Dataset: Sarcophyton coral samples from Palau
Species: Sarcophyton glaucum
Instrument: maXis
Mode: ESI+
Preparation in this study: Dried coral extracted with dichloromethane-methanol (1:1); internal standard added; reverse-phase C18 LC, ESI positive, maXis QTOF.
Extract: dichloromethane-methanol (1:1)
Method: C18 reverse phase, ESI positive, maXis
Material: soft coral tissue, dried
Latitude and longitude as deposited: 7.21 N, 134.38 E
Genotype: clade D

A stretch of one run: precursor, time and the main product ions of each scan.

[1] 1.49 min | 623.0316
331.9446 8
393.9649 19
413.9708 10
415.9660 13
455.9821 15
475.9909 18
477.9864 34
540.0045 81
558.0150 26
623.0322 100

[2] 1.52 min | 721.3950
275.1128 4
357.1951 100
358.1985 21
359.2021 3
370.1667 5
373.1906 3
387.1709 32
388.1740 8
389.1851 16
390.1894 3

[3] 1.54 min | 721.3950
275.1125 10
357.1949 100
358.1982 21
359.2057 4
370.1666 3
373.1913 4
387.1706 26
388.1732 5
389.1856 18
390.1885 3

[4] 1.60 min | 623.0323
393.9635 16
413.9705 12
415.9659 10
455.9835 17
475.9886 18
477.9864 31
540.0039 85
541.0076 9
558.0145 24
623.0319 100

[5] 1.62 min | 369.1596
105.0425 4
107.0601 5
119.0602 6
131.0632 5
133.0775 5
135.0939 5
149.0744 5
157.0801 5
161.0755 4
369.1589 100

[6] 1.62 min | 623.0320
331.9448 9
393.9639 17
413.9705 9
455.9829 17
475.9896 16
477.9857 28
540.0035 75
541.0062 9
558.0156 25
623.0317 100

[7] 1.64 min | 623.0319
393.9629 18
413.9703 11
415.9656 10
455.9823 15
475.9903 19
477.9848 30
540.0035 81
541.0070 10
558.0151 25
623.0316 100

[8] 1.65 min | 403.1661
161.0377 23
203.0503 23
219.0460 29
259.1145 20
303.1106 20
353.1636 24
369.1604 100
371.1405 27
400.2437 24
401.1845 24

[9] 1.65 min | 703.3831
341.1989 3
357.1952 50
358.1977 12
369.1588 100
370.1622 22
371.1747 20
372.1786 4
373.1900 13
387.1713 8
389.1831 3

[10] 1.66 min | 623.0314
287.1131 13
393.9640 24
413.9710 15
415.9664 16
455.9815 18
475.9895 22
477.9859 38
540.0034 100
558.0144 30
623.0322 98

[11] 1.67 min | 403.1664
203.0517 30
219.0467 48
287.1136 22
303.1094 37
329.1277 18
369.1597 100
370.1620 24
371.1372 24
401.1876 25
403.1633 22

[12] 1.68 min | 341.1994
105.0429 14
107.0586 14
109.0386 14
119.0589 17
121.0768 18
143.0610 13
145.0792 12
157.0811 15
339.1836 18
341.1994 100

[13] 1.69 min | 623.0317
287.1131 20
393.9636 21
413.9705 13
415.9657 12
455.9831 17
475.9885 19
477.9856 32
540.0042 85
558.0153 30
623.0315 100

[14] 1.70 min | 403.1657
93.0420 12
203.0491 9
219.0464 38
287.1151 8
303.1079 14
369.1591 100
370.1661 19
371.1350 11
401.1908 8
403.1669 12

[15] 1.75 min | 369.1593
105.0422 3
107.0591 3
109.0383 3
119.0610 3
123.0561 3
149.0751 2
151.0526 3
161.0737 3
163.0917 3
369.1587 100

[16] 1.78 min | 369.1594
95.0221 5
109.0398 7
123.0554 3
133.0772 5
143.0617 4
151.0915 4
161.0752 6
341.1678 3
353.1641 3
369.1598 100

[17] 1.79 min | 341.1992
119.0612 17
123.0573 10
135.0553 11
145.0806 11
159.0636 10
159.0963 10
161.0759 13
197.1174 10
339.1828 15
341.1996 100

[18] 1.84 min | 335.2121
95.0205 100
105.0433 50
119.0596 56
133.0775 49
145.0793 80
149.0736 84
161.0749 96
163.0900 49
165.0695 59
175.0922 50

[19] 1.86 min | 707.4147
357.1948 100
358.1979 23
359.2014 3
371.1747 8
373.1906 36
374.1942 9
375.2035 4

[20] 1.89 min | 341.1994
93.0424 10
109.0363 9
133.0760 9
145.0777 10
149.0739 10
151.0899 10
177.1438 10
285.2144 9
339.1801 17
341.1990 100

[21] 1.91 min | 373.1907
100.9449 2
105.0432 3
157.0787 3
226.0802 2
301.1294 3
327.1468 5
341.1625 5
355.1778 5
371.1754 28
373.1901 100

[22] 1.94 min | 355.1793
105.0441 17
133.0765 15
147.0941 13
151.0901 16
153.0699 13
159.0951 14
161.0755 18
275.1104 11
339.1779 12
355.1786 100

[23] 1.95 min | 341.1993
119.0611 7
133.0782 6
140.9994 6
143.0627 5
159.0575 5
171.0985 8
201.1062 5
285.2090 7
339.1843 10
341.1984 100

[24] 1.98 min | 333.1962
105.0423 79
107.0584 56
119.0596 94
133.0771 65
135.0572 68
145.0778 62
149.0725 59
159.0592 57
161.0748 100
175.0914 60

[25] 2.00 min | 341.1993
95.0206 6
119.0596 15
145.0784 7
149.0751 10
157.0804 8
159.0932 8
165.0335 7
197.1072 6
339.1829 15
341.1985 100

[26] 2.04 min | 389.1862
203.0526 4
275.1121 62
276.1147 7
341.1709 4
345.1597 4
355.1794 4
359.1810 4
371.1772 6
387.1692 17
389.1860 100

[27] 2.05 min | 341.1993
105.0438 6
121.0762 13
123.0535 11
135.0960 6
145.0758 6
159.0936 10
171.0955 10
267.2018 6
339.1812 12
341.2007 100

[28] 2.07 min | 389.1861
163.0546 9
275.1127 51
276.1175 7
341.1663 6
343.1422 8
357.1606 5
359.1782 6
371.1772 9
387.1719 13
389.1852 100

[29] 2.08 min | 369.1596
93.0425 14
105.0436 17
107.0594 17
119.0599 25
121.0769 15
149.0730 20
151.0532 16
161.0746 15
163.0515 13
369.1583 100

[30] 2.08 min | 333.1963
105.0435 78
107.0591 75
119.0598 84
135.0573 69
143.0619 70
145.0785 89
157.0800 100
159.0957 78
161.0751 71
171.0967 76

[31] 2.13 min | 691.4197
355.1785 4
357.1949 100
358.1985 22
359.2025 4
373.1911 5
375.2061 22
376.2100 5

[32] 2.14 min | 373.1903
157.0797 3
159.0954 3
161.0757 3
163.0524 4
169.0810 4
203.0874 7
299.1502 9
329.1608 7
371.1752 9
373.1902 100

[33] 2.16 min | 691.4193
341.1992 3
355.1784 7
355.2143 2
357.1948 100
358.1982 23
359.2068 5
373.1915 9
375.2057 14
376.2105 3

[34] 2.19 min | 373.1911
119.0597 4
121.0777 3
163.0536 5
177.0727 5
203.0869 9
299.1496 9
301.1281 3
329.1617 7
371.1750 18
373.1907 100

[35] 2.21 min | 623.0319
331.9446 10
393.9639 17
413.9699 11
415.9658 9
455.9818 17
475.9899 16
477.9856 30
540.0042 82
558.0150 27
623.0326 100

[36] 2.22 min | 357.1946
135.0576 5
143.0632 6
159.0965 6
163.0508 6
183.0967 5
215.1251 6
301.1679 5
355.1782 61
355.2131 18
357.1938 100

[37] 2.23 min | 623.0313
393.9623 17
413.9691 11
415.9664 12
455.9837 19
475.9891 22
477.9856 35
540.0040 96
541.0059 11
558.0150 27
623.0313 100

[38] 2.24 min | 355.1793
95.0225 13
133.0751 11
145.0769 19
153.0678 12
159.0966 11
161.0765 11
187.0915 12
187.1264 11
339.1841 12
355.1786 100

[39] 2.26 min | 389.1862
163.0519 5
203.0502 22
204.0557 2
275.1125 100
276.1163 14
357.1582 4
389.1852 8

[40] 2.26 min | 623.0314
393.9643 17
413.9706 12
415.9660 11
455.9828 16
475.9898 18
477.9860 30
540.0043 83
541.0056 9
558.0165 27
623.0321 100

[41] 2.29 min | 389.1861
163.0523 4
203.0501 24
204.0543 2
275.1125 100
276.1156 13
357.1578 4
389.1865 3

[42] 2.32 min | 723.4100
189.0699 11
203.0867 2
285.1342 4
286.1417 11
355.1792 4
371.1741 4
373.1905 100
374.1942 24
375.1995 4

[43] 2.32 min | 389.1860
163.0518 4
203.0505 23
275.1124 100
276.1165 13
357.1593 5
389.1861 3

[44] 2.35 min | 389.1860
163.0525 3
203.0504 24
204.0539 2
275.1124 100
276.1168 13
357.1581 4
389.1860 3

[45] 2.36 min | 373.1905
149.0350 8
161.0361 5
163.0522 8
189.0704 8
273.1333 4
327.1464 100
328.1501 16
341.1630 64
342.1662 11
373.1899 27

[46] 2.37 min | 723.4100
327.1470 29
328.1505 6
340.1549 3
341.1632 14
342.1663 3
355.1795 3
371.1754 3
373.1906 100
374.1940 24
375.1982 4

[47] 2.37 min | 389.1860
161.0755 4
163.0521 5
203.0503 23
275.1126 100
276.1160 11
287.1522 4
301.1694 6
333.1972 10
357.1588 4
389.1844 5

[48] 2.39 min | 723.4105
243.0847 4
327.1470 39
328.1505 8
340.1553 4
341.1632 20
342.1663 4
355.1796 4
373.1909 100
374.1942 24
375.1975 3

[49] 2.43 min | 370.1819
149.0344 5
161.0360 5
161.0747 5
189.0695 5
243.0846 6
327.1465 100
328.1507 5
341.1633 61
342.1669 4
355.1791 4

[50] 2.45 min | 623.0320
331.9446 8
393.9640 16
413.9704 10
415.9657 11
455.9828 15
475.9902 18
477.9856 27
540.0037 80
558.0152 27
623.0321 100

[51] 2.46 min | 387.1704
203.0502 100
204.0531 8
245.1009 6
275.1118 17
287.1143 8
325.1302 9
327.1474 8
341.1659 7
355.1412 10
387.1721 10

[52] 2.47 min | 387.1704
148.0271 10
203.0509 100
204.0538 10
275.1122 27
287.1127 7
325.1288 11
341.1651 10
355.1427 18
385.1927 13
387.1696 17

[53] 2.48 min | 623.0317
393.9637 16
413.9718 10
415.9668 10
455.9825 15
475.9909 16
477.9848 32
540.0034 81
541.0065 10
558.0148 27
623.0317 100

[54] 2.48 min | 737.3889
203.0503 25
355.1777 9
356.1869 12
360.2053 9
373.1905 100
374.1935 21
385.1559 15
385.1910 12
387.1703 28
389.1850 24

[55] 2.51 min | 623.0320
331.9435 9
393.9637 15
413.9710 12
415.9664 9
455.9823 12
475.9904 19
477.9851 30
540.0039 84
558.0150 27
623.0316 100

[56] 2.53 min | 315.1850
105.0427 75
119.0596 71
133.0777 57
135.0563 59
143.0632 63
145.0785 57
149.0738 69
157.0789 56
161.0750 90
175.0917 100

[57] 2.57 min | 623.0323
393.9639 16
413.9721 9
415.9669 9
455.9834 11
475.9898 14
477.9857 32
540.0038 81
541.0064 8
558.0144 26
623.0314 100

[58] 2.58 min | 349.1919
105.0434 57
107.0592 60
119.0607 78
131.0611 64
135.0567 59
145.0789 85
157.0798 100
159.0959 67
161.0746 83
171.0960 63

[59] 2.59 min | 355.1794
93.0417 3
95.0595 3
109.0376 4
109.0751 3
145.0772 4
153.0681 2
157.0809 2
161.0766 3
339.1863 3
355.1791 100

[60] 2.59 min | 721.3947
325.1303 9
355.1797 12
356.1834 7
369.1596 9
371.1748 41
372.1786 9
373.1901 100
374.1940 22
375.2051 13
389.1857 5

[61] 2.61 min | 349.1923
105.0427 91
119.0608 100
121.0764 77
131.0608 79
133.0775 94
135.0571 80
143.0636 80
147.0581 71
149.0747 75
161.0746 86

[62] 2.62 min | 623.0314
393.9640 18
413.9705 12
415.9667 13
455.9818 15
475.9894 15
477.9857 34
540.0039 92
541.0065 10
558.0157 29
623.0322 100

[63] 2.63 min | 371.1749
161.0735 3
189.0698 6
313.1305 100
314.1342 15
315.1375 3
325.1308 16
327.1428 3
355.1782 3
369.1606 3
371.1739 56

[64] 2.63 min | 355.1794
93.0410 3
119.0597 3
121.0399 3
131.0637 3
133.0751 3
135.0947 3
145.0772 4
159.0925 3
161.0748 4
355.1791 100

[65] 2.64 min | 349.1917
105.0432 82
107.0587 84
119.0601 83
121.0400 77
131.0619 86
133.0771 78
135.0570 89
145.0792 83
157.0800 100
161.0749 86

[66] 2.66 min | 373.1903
189.0704 2
313.1305 20
314.1340 4
325.1311 11
326.1349 2
339.1478 2
345.1931 1
355.1778 1
371.1744 16
373.1904 100

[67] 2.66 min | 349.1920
105.0433 70
107.0588 80
119.0603 69
121.0399 63
121.0762 60
135.0565 64
145.0782 88
157.0794 100
169.0806 65
209.1157 63

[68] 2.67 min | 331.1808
105.0436 81
119.0605 100
133.0775 87
135.0568 80
149.0735 94
157.0794 77
161.0752 96
165.0705 88
175.0926 94
177.0709 94

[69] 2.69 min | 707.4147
355.1795 3
357.1950 27
358.1988 6
359.2092 2
371.1742 3
373.1907 100
374.1942 22
375.2000 3

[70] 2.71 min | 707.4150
355.1802 9
356.1839 2
357.1952 66
358.1984 15
359.2062 3
371.1745 2
373.1908 100
374.1939 22
375.2018 6

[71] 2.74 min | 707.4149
355.1794 10
356.1832 2
357.1951 100
358.1981 23
359.2076 7
371.1749 5
373.1907 72
374.1938 16
375.2034 6

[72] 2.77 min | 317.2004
105.0430 42
107.0589 31
119.0606 39
133.0773 37
145.0784 33
149.0730 28
157.0791 29
161.0748 100
165.0700 33
175.0919 99

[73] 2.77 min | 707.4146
341.1975 4
355.1788 24
356.1819 6
357.1946 56
358.1985 13
371.1744 8
373.1905 100
374.1935 24
375.2022 8
389.2223 8

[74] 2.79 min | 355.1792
107.0578 3
109.0359 3
119.0590 3
121.0742 3
145.0790 3
157.0801 2
161.0743 4
201.1104 2
339.1850 3
355.1786 100

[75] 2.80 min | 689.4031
341.1998 2
355.1789 100
356.1823 20
357.1950 82
358.1983 17
359.2071 5
373.1913 6

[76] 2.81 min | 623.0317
393.9636 18
413.9702 11
415.9661 10
455.9838 17
475.9895 19
477.9852 33
540.0038 84
541.0079 10
558.0140 25
623.0317 100

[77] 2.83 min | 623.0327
393.9626 16
413.9697 10
415.9662 9
455.9810 12
475.9893 15
477.9842 27
540.0045 86
541.0059 9
558.0143 24
623.0311 100

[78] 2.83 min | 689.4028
341.1983 7
343.1775 3
355.1789 63
356.1829 13
357.1950 100
358.1980 20
359.1737 3
359.2087 6
371.1759 4
373.1910 9

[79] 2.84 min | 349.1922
105.0435 87
107.0586 84
119.0597 100
121.0762 62
131.0622 63
133.0781 79
135.0567 61
145.0791 79
149.0736 87
159.0956 68

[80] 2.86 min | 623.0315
331.9447 9
393.9647 15
413.9695 10
415.9660 12
455.9819 15
475.9886 17
477.9854 26
540.0037 86
558.0152 24
623.0320 100

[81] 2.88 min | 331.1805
107.0586 64
119.0607 100
133.0778 68
143.0625 66
145.0786 68
149.0742 84
157.0797 68
161.0753 97
173.0760 68
177.0717 65

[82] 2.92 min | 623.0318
393.9637 17
413.9688 10
415.9666 10
455.9843 17
475.9890 18
477.9851 34
540.0044 85
541.0060 8
558.0157 24
623.0318 100

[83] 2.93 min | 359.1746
105.0423 3
119.0616 2
131.0620 2
145.0792 3
149.0737 3
157.0808 2
161.0775 2
301.2025 2
357.1941 19
359.1743 100

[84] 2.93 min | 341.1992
91.0253 2
93.0415 3
105.0431 3
119.0602 3
131.0607 3
133.0779 3
155.0640 3
157.0769 3
339.1877 3
341.1990 100

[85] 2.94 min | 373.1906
119.0604 5
161.0754 6
175.0906 6
285.1707 6
315.1488 9
327.1450 14
353.1626 5
355.1767 11
371.1723 27
373.1899 100

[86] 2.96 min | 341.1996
81.0403 10
93.0428 8
105.0412 10
107.0617 8
119.0607 11
121.0767 10
133.0765 10
183.0986 8
339.1841 11
341.1987 100

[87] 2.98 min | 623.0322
331.9441 9
393.9635 14
413.9723 11
415.9659 11
455.9821 14
475.9896 19
477.9854 29
540.0034 83
558.0152 28
623.0325 100

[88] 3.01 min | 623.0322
331.9435 9
393.9637 16
413.9711 13
415.9668 10
455.9837 15
475.9907 18
477.9852 31
540.0046 81
558.0157 27
623.0317 100

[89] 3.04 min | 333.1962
105.0429 84
119.0598 92
121.0761 76
131.0612 73
133.0774 100
143.0619 73
145.0788 99
157.0803 80
161.0753 86
175.0916 80

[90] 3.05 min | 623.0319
393.9635 14
413.9700 10
415.9660 9
455.9825 15
475.9899 18
477.9846 26
540.0040 87
541.0089 8
558.0159 27
623.0320 100

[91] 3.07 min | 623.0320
393.9635 13
413.9709 9
415.9663 8
455.9821 18
475.9904 15
477.9862 29
540.0040 77
541.0068 8
558.0153 24
623.0321 100

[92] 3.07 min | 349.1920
97.0366 67
105.0428 99
107.0591 79
111.0541 77
119.0606 86
121.0757 71
145.0785 80
147.0578 82
157.0794 64
163.0905 100

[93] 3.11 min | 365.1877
93.0416 78
105.0429 95
107.0589 95
119.0612 72
121.0758 100
131.0609 79
145.0790 95
147.0585 91
149.0744 68
151.0529 70

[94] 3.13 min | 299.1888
145.0789 82
157.0792 77
161.0752 100
169.0806 68
173.0760 75
183.0974 75
197.1145 72
209.1149 81
215.1258 74
263.1659 75

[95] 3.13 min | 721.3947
357.1952 100
358.1987 21
359.2042 3
385.1913 15
386.1942 3
387.1714 7
389.1870 7
389.2228 11
390.2259 2
391.1982 2

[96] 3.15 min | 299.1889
145.0788 85
157.0798 77
161.0750 100
169.0807 72
183.0979 67
197.1142 67
209.1155 75
215.1265 74
239.1634 70
263.1658 73

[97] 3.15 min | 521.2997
149.0756 8
161.0755 24
201.1091 9
299.1898 10
321.1273 9
355.1501 26
373.1610 100
374.1646 21
391.1718 88
392.1742 20

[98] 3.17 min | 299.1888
119.0603 68
145.0791 93
157.0795 88
161.0752 100
169.0799 67
173.0760 67
183.0978 76
197.1137 78
209.1153 80
215.1267 73

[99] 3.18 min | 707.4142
174.0453 3
326.1748 3
357.1951 100
358.1984 23
359.2022 3
371.1751 4
373.1902 26
374.1939 6
375.2049 4

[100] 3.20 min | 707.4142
357.1950 100
358.1984 22
359.2021 3
371.1745 7
373.1898 22
374.1937 6
375.2045 4
